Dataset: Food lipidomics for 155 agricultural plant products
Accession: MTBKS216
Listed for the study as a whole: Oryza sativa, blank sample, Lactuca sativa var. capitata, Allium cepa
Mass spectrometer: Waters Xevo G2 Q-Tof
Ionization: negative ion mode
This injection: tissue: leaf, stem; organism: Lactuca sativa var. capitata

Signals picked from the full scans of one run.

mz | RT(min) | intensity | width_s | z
144.881 | 2.09 | 2.1e2 | 3 | -
142.884 | 2.09 | 1.8e2 | 2 | -
180.924 | 2.09 | 4.0e2 | 4 | -
195.809 | 2.09 | 3.4e2 | 4 | -
320.719 | 2.09 | 2.6e2 | 3 | -
134.038 | 2.09 | 1.6e2 | 4 | -
693.447 | 2.09 | 1.4e2 | 2 | -
146.943 | 2.09 | 1.4e2 | 2 | -
197.808 | 2.10 | 4.1e2 | 5 | -
695.463 | 2.10 | 2.1e2 | 3 | -
320.714 | 2.10 | 1.8e2 | 2 | -
214.880 | 2.10 | 1.4e2 | 3 | -
164.838 | 2.10 | 3.0e2 | 1 | -
341.051 | 2.10 | 1.7e2 | 2 | -
102.947 | 2.11 | 1.3e2 | 2 | -
182.926 | 2.11 | 2.4e2 | 2 | -
195.813 | 2.11 | 1.9e2 | 3 | -
324.714 | 2.11 | 1.8e2 | 3 | -
141.871 | 2.11 | 4.8e2 | 2 | -
305.933 | 2.12 | 1.6e2 | 2 | -
132.870 | 2.12 | 1.7e2 | 2 | -
137.008 | 2.12 | 1.3e2 | 2 | -
219.846 | 2.13 | 5.0e2 | 5 | -
141.868 | 2.13 | 3.8e2 | 1 | -
769.452 | 2.13 | 2.8e2 | 3 | -
123.056 | 2.13 | 2.0e2 | 2 | -
106.044 | 2.13 | 1.7e2 | 1 | -
143.868 | 2.13 | 3.9e2 | 1 | -
210.958 | 2.13 | 2.9e2 | 1 | -
195.808 | 2.13 | 1.3e2 | 2 | -
299.204 | 2.14 | 1.3e2 | 2 | -
143.870 | 2.15 | 2.5e2 | 1 | -
601.344 | 2.15 | 1.8e2 | 4 | -
136.051 | 2.15 | 1.8e2 | 1 | -
206.976 | 2.16 | 1.8e2 | 3 | -
627.366 | 2.17 | 3.5e2 | 5 | -
602.348 | 2.17 | 2.6e2 | 3 | -
600.338 | 2.18 | 5.4e2 | 3 | -
182.925 | 2.19 | 1.9e2 | 3 | -
134.865 | 2.20 | 2.5e2 | 5 | -
178.979 | 2.20 | 1.9e2 | 2 | -
401.091 | 2.21 | 3.2e2 | 1 | -
132.869 | 2.22 | 2.4e2 | 4 | -
164.837 | 2.22 | 2.6e2 | 2 | -
695.472 | 2.22 | 1.8e2 | 2 | -
180.924 | 2.22 | 4.0e2 | 2 | -
197.810 | 2.22 | 2.7e2 | 6 | -
148.048 | 2.22 | 2.1e2 | 3 | -
612.379 | 2.23 | 2.7e2 | 2 | -
136.865 | 2.23 | 1.4e2 | 2 | -
109.040 | 2.23 | 4.4e2 | 2 | -
134.038 | 2.24 | 1.4e2 | 3 | -
143.864 | 2.24 | 2.6e2 | 3 | -
693.446 | 2.24 | 1.3e2 | 2 | -
134.867 | 2.25 | 2.4e2 | 3 | -
214.878 | 2.25 | 2.3e2 | 1 | -
146.938 | 2.25 | 1.9e2 | 2 | -
320.719 | 2.25 | 2.8e2 | 2 | -
671.469 | 2.25 | 2.7e2 | 4 | 1
697.497 | 2.25 | 1.3e2 | 2 | -
168.889 | 2.25 | 3.3e2 | 1 | -
144.886 | 2.25 | 1.5e2 | 4 | -
180.924 | 2.26 | 4.5e2 | 1 | -
600.341 | 2.26 | 2.6e2 | 2 | -
494.294 | 2.26 | 2.0e2 | 3 | -
160.845 | 2.26 | 4.7e2 | 3 | -
142.886 | 2.26 | 1.8e2 | 1 | -
106.043 | 2.26 | 1.6e2 | 2 | -
253.002 | 2.26 | 1.3e2 | 1 | -
219.848 | 2.27 | 4.2e2 | 4 | -
189.859 | 2.27 | 5.4e2 | 5 | -
102.951 | 2.27 | 1.8e2 | 4 | -
143.867 | 2.27 | 3.7e2 | 3 | -
197.810 | 2.28 | 2.1e2 | 3 | -
162.839 | 2.28 | 5.3e2 | 7 | -
141.869 | 2.28 | 4.7e2 | 3 | -
164.841 | 2.28 | 3.4e2 | 1 | -
122.037 | 2.29 | 1.8e2 | 2 | -
148.053 | 2.29 | 1.7e2 | 4 | -
134.864 | 2.29 | 3.7e2 | 1 | -
478.124 | 2.29 | 2.1e2 | 2 | -
478.118 | 2.30 | 3.1e2 | 2 | -
137.010 | 2.30 | 1.9e2 | 3 | -
741.432 | 2.30 | 2.5e2 | 2 | -
485.282 | 2.30 | 2.0e2 | 3 | -
146.941 | 2.30 | 1.7e2 | 3 | -
132.870 | 2.31 | 1.9e2 | 2 | -
695.458 | 2.31 | 1.8e2 | 2 | -
812.506 | 2.31 | 2.5e2 | 2 | -
142.880 | 2.32 | 4.1e2 | 2 | -
197.805 | 2.32 | 2.2e2 | 1 | -
322.721 | 2.32 | 2.2e2 | 2 | -
771.469 | 2.32 | 4.8e2 | 3 | -
143.868 | 2.33 | 4.0e2 | 1 | -
195.813 | 2.33 | 2.8e2 | 5 | -
182.920 | 2.33 | 2.0e2 | 6 | -
671.472 | 2.34 | 4.1e2 | 2 | -
141.869 | 2.34 | 3.5e2 | 2 | -
168.887 | 2.34 | 2.0e2 | 1 | -
199.806 | 2.34 | 2.0e2 | 1 | -
677.412 | 2.34 | 1.5e2 | 2 | -
132.873 | 2.35 | 1.4e2 | 2 | -
160.842 | 2.36 | 5.5e2 | 8 | -
423.151 | 2.36 | 2.8e2 | 2 | -
676.432 | 2.36 | 3.2e2 | 1 | -
403.088 | 2.36 | 2.6e2 | 2 | -
320.719 | 2.36 | 2.1e2 | 3 | -
611.360 | 2.36 | 1.9e2 | 2 | -
182.839 | 2.37 | 2.0e2 | 2 | -
197.809 | 2.37 | 3.9e2 | 3 | -
440.060 | 2.37 | 2.6e2 | 1 | -
164.834 | 2.37 | 2.3e2 | 4 | -
746.469 | 2.37 | 1.5e2 | 4 | -
669.454 | 2.37 | 1.2e2 | 2 | -
160.847 | 2.38 | 5.2e2 | 2 | -
134.864 | 2.38 | 3.0e2 | 3 | -
214.880 | 2.38 | 1.6e2 | 3 | -
123.061 | 2.38 | 1.5e2 | 2 | -
413.116 | 2.38 | 2.4e2 | 2 | -
146.944 | 2.38 | 1.4e2 | 4 | -
189.855 | 2.39 | 2.9e2 | 2 | -
438.058 | 2.39 | 2.1e2 | 2 | -
164.839 | 2.39 | 1.9e2 | 2 | -
279.223 | 2.39 | 1.8e2 | 2 | -
670.461 | 2.39 | 1.2e2 | 3 | -
107.026 | 2.40 | 1.9e2 | 2 | -
324.711 | 2.40 | 1.9e2 | 2 | -
870.520 | 2.41 | 2.3e2 | 2 | -
671.490 | 2.41 | 2.1e2 | 3 | -
132.870 | 2.41 | 2.0e2 | 4 | -
123.057 | 2.41 | 1.8e2 | 3 | -
645.421 | 2.42 | 2.7e2 | 2 | -
195.811 | 2.42 | 5.2e2 | 3 | -
784.473 | 2.43 | 3.3e2 | 2 | -
783.471 | 2.43 | 3.1e2 | 2 | -
142.878 | 2.43 | 1.8e2 | 3 | -
143.868 | 2.43 | 2.3e2 | 3 | -
144.881 | 2.43 | 1.9e2 | 5 | -
146.935 | 2.44 | 4.4e2 | 1 | -
180.926 | 2.44 | 1.9e2 | 2 | -
137.009 | 2.44 | 1.4e2 | 3 | -
322.717 | 2.45 | 3.5e2 | 2 | -
253.005 | 2.45 | 2.1e2 | 2 | -
718.466 | 2.45 | 1.8e2 | 2 | -
136.051 | 2.46 | 1.4e2 | 2 | -
693.448 | 2.47 | 2.0e2 | 2 | -
130.043 | 2.47 | 1.6e2 | 2 | -
454.138 | 2.48 | 2.2e2 | 4 | -
182.840 | 2.48 | 1.6e2 | 5 | -
141.867 | 2.48 | 5.1e2 | 2 | -
671.460 | 2.48 | 2.6e2 | 5 | -
180.924 | 2.49 | 2.3e2 | 1 | -
748.461 | 2.49 | 1.7e2 | 2 | -
142.883 | 2.49 | 2.6e2 | 5 | -
107.024 | 2.50 | 1.9e2 | 2 | -
169.878 | 2.50 | 1.3e2 | 2 | -
844.432 | 2.50 | 1.3e2 | 2 | -
134.864 | 2.51 | 2.8e2 | 5 | -
168.891 | 2.51 | 1.6e2 | 3 | -
605.381 | 2.51 | 2.4e2 | 2 | -
610.378 | 2.51 | 1.9e2 | 2 | -
255.827 | 2.51 | 1.5e2 | 4 | -
162.838 | 2.53 | 5.5e2 | 11 | -
102.951 | 2.53 | 1.3e2 | 2 | -
197.807 | 2.54 | 4.3e2 | 5 | -
199.804 | 2.54 | 3.3e2 | 3 | -
144.882 | 2.54 | 3.2e2 | 4 | -
132.872 | 2.54 | 3.1e2 | 1 | -
219.840 | 2.54 | 4.1e2 | 2 | -
137.009 | 2.55 | 2.2e2 | 2 | -
257.818 | 2.55 | 1.9e2 | 4 | -
671.461 | 2.56 | 4.3e2 | 2 | -
106.041 | 2.56 | 2.9e2 | 3 | -
755.446 | 2.56 | 2.6e2 | 3 | -
189.859 | 2.56 | 3.7e2 | 2 | -
221.842 | 2.56 | 3.6e2 | 1 | -
180.926 | 2.56 | 2.9e2 | 2 | -
320.720 | 2.56 | 2.7e2 | 3 | -
695.473 | 2.57 | 1.7e2 | 3 | -
219.843 | 2.57 | 4.4e2 | 3 | -
142.881 | 2.57 | 2.8e2 | 4 | -
182.920 | 2.57 | 2.4e2 | 5 | -
197.805 | 2.58 | 4.3e2 | 2 | -
694.460 | 2.58 | 2.4e2 | 3 | -
610.383 | 2.58 | 1.9e2 | 2 | -
134.862 | 2.58 | 1.8e2 | 2 | -
672.475 | 2.58 | 2.4e2 | 1 | -
747.457 | 2.59 | 2.0e2 | 1 | -
214.880 | 2.59 | 1.3e2 | 4 | -
322.717 | 2.60 | 3.2e2 | 2 | -
221.845 | 2.60 | 2.2e2 | 2 | -
168.889 | 2.61 | 3.9e2 | 2 | -
873.529 | 2.61 | 3.1e2 | 2 | -
324.714 | 2.61 | 1.5e2 | 3 | -
143.867 | 2.61 | 2.2e2 | 5 | -
851.505 | 2.61 | 2.7e2 | 3 | -
102.948 | 2.61 | 1.4e2 | 1 | -
671.456 | 2.62 | 3.3e2 | 5 | -
261.891 | 2.62 | 2.0e2 | 3 | -
195.814 | 2.62 | 2.9e2 | 2 | -
